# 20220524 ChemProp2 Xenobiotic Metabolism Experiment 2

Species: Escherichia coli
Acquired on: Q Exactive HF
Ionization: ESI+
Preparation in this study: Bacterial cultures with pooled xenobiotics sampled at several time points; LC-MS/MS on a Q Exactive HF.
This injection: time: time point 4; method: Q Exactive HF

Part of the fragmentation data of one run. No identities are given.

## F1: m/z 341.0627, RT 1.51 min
{"ms2": [[341.061, 100], [323.051, 15], [272.002, 16], [235.019, 17], [224.837, 25], [204.996, 33], [126.859, 12], [91.058, 30], [80.948, 89]]}

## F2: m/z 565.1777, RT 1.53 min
{"ms2": [[537.182, 28], [519.169, 14], [395.053, 5], [369.055, 24], [359.071, 100], [341.060, 31], [323.073, 6], [303.340, 6], [235.022, 6], [204.998, 6], [177.070, 5], [166.184, 5], [106.849, 5], [74.037, 5], [66.970, 6], [66.049, 5]]}

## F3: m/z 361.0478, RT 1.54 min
{"ms2": [[361.047, 3], [333.053, 100], [315.042, 6], [305.057, 3], [227.011, 7], [224.995, 2], [220.024, 10], [209.021, 2], [209.000, 13]]}

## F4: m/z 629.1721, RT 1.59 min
{"ms2": [[601.170, 20], [483.774, 6], [387.068, 8], [369.055, 19], [359.072, 100], [341.060, 37], [323.049, 8], [244.032, 7], [224.829, 13], [204.997, 7], [200.976, 7], [153.196, 6], [66.881, 5]]}

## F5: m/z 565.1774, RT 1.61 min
{"ms2": [[537.181, 29], [519.166, 9], [369.055, 26], [359.071, 100], [359.022, 5], [341.060, 34], [323.068, 8], [303.333, 6], [272.002, 5], [235.019, 8], [204.996, 5]]}

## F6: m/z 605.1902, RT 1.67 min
{"ms2": [[588.357, 5], [569.723, 4], [559.195, 5], [420.309, 4], [363.086, 17], [345.076, 38], [335.091, 86], [317.081, 100], [299.071, 13], [224.835, 7], [196.957, 5], [84.975, 4]]}

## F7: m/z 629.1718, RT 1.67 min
{"ms2": [[601.179, 17], [583.165, 6], [369.056, 30], [359.071, 100], [350.352, 2], [341.060, 29], [323.050, 7], [303.347, 5], [272.002, 3], [235.019, 3], [232.990, 3], [204.997, 4], [85.041, 2]]}

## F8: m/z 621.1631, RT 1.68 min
{"ms2": [[361.050, 12], [342.081, 5], [333.053, 100], [223.234, 9], [223.212, 10], [193.055, 6], [64.947, 6], [56.086, 6]]}

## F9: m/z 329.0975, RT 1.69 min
{"ms2": [[329.098, 64], [319.154, 8], [319.113, 100], [306.794, 4], [303.767, 4], [301.103, 16], [273.108, 6], [240.059, 11], [224.842, 9], [124.920, 4], [98.985, 6], [50.968, 3]]}

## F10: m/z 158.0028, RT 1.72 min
{"ms2": [[148.019, 3], [125.003, 100], [113.060, 4], [106.992, 23], [97.008, 40], [78.997, 9], [72.081, 5]]}

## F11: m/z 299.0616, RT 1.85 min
{"ms2": [[299.062, 100], [283.030, 21], [281.050, 6], [225.134, 13], [210.012, 7], [172.808, 5], [83.965, 5]]}

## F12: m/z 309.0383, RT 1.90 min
{"ms2": [[309.038, 100], [279.045, 34], [261.035, 9], [235.019, 14], [224.837, 4], [224.816, 7], [198.005, 5], [168.013, 10], [165.999, 4], [163.087, 8], [80.948, 12]]}

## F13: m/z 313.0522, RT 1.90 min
{"ms2": [[303.068, 100], [285.058, 69], [273.075, 15], [255.065, 64], [237.054, 9], [224.831, 9], [223.039, 5], [214.772, 4], [84.960, 18], [76.946, 5]]}

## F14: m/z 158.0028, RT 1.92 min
{"ms2": [[148.018, 4], [125.003, 100], [113.060, 5], [106.992, 20], [97.008, 35], [87.100, 3], [86.097, 2], [78.998, 9], [72.081, 6]]}

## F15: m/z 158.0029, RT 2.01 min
{"ms2": [[148.019, 3], [130.106, 4], [125.003, 100], [113.060, 4], [106.992, 21], [97.008, 35], [87.100, 5], [86.097, 3], [78.998, 9], [72.081, 4]]}

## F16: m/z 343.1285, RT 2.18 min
{"ms2": [[343.129, 100], [320.053, 7], [262.780, 6], [224.832, 8], [224.809, 11], [218.921, 5], [213.067, 10], [199.797, 5], [144.811, 5], [104.030, 5], [97.922, 6]]}

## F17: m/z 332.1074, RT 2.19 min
{"ms2": [[332.108, 12], [309.092, 100], [291.082, 17], [255.942, 5], [253.030, 94], [251.014, 12], [235.019, 35], [220.114, 19], [220.088, 8], [209.040, 5], [201.215, 6], [196.009, 9], [193.133, 10], [168.013, 18], [137.071, 53], [87.934, 5]]}

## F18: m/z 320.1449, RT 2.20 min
{"ms2": [[320.144, 6], [315.140, 65], [297.129, 100], [287.145, 45], [279.120, 10], [269.134, 19], [254.126, 5], [251.124, 14], [224.842, 5], [224.819, 8], [211.058, 4], [193.133, 33], [184.046, 4], [156.051, 3], [70.066, 5]]}

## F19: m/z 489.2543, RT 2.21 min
{"ms2": [[489.257, 4], [479.273, 10], [361.080, 4], [341.160, 4], [339.172, 4], [315.140, 74], [303.342, 5], [297.129, 100], [287.144, 31], [279.120, 12], [269.134, 15], [254.124, 4], [251.124, 9], [232.928, 4], [218.274, 7], [218.247, 35], [193.134, 23], [118.913, 4], [99.063, 4]]}

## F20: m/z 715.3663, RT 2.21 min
{"ms2": [[626.280, 3], [331.117, 47], [313.107, 100], [303.122, 20], [295.097, 8], [285.111, 21], [224.826, 8], [158.045, 3], [155.134, 3], [102.971, 3], [84.960, 35], [54.965, 3]]}

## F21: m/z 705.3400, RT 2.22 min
{"ms2": [[607.359, 4], [544.721, 4], [513.451, 4], [513.215, 18], [495.195, 5], [477.239, 28], [459.231, 5], [339.100, 10], [321.129, 4], [321.089, 100], [303.318, 8], [303.122, 54], [303.078, 16], [285.112, 60], [285.078, 6], [133.982, 4], [123.133, 3], [74.931, 6]]}

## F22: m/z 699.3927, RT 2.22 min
{"ms2": [[489.257, 28], [479.273, 8], [461.258, 7], [315.139, 50], [297.129, 100], [287.145, 17], [279.121, 9], [224.834, 11], [125.094, 6]]}

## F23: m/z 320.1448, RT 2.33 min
{"ms2": [[315.139, 57], [303.328, 7], [297.130, 100], [287.145, 44], [279.118, 11], [269.135, 16], [251.123, 7], [224.828, 9], [193.133, 20], [117.854, 6], [91.001, 5]]}

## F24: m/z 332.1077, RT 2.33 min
{"ms2": [[332.108, 16], [309.093, 100], [307.076, 28], [293.061, 8], [291.081, 16], [289.065, 27], [274.156, 6], [267.043, 8], [253.028, 12], [249.033, 12], [239.050, 13], [224.840, 6], [224.818, 13], [221.040, 9], [193.133, 21], [170.028, 6], [168.013, 7], [165.138, 12], [137.070, 16], [81.940, 5], [70.066, 6]]}

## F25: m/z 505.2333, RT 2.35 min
{"ms2": [[331.118, 45], [313.967, 3], [313.107, 100], [303.122, 25], [295.098, 11], [285.111, 36], [274.225, 4], [267.100, 4], [224.885, 6], [102.971, 9], [84.960, 67], [52.038, 3]]}

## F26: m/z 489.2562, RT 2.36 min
{"ms2": [[479.269, 9], [455.079, 5], [320.144, 4], [315.140, 57], [298.133, 4], [297.129, 100], [287.145, 24], [279.119, 5], [269.134, 9], [251.125, 9], [244.785, 4], [233.054, 4], [224.839, 6], [224.818, 8], [194.825, 4], [193.134, 19], [153.968, 4], [111.006, 4], [78.943, 4]]}

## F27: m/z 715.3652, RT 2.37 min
{"ms2": [[653.370, 6], [565.056, 6], [524.737, 5], [331.118, 37], [327.778, 6], [313.106, 100], [303.121, 20], [295.095, 7], [285.112, 16], [224.831, 9], [150.119, 5], [140.146, 5], [84.960, 33]]}

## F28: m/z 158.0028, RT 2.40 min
{"ms2": [[148.018, 4], [125.003, 100], [113.060, 4], [106.992, 23], [97.008, 37], [78.998, 9], [72.081, 4]]}

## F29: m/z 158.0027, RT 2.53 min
{"ms2": [[148.018, 3], [130.065, 21], [125.003, 100], [113.060, 4], [106.992, 22], [97.008, 37], [78.998, 10], [72.081, 4]]}

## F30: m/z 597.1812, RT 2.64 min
{"ms2": [[569.187, 12], [371.072, 6], [353.061, 14], [343.076, 100], [342.079, 3], [325.067, 2], [218.009, 10]]}
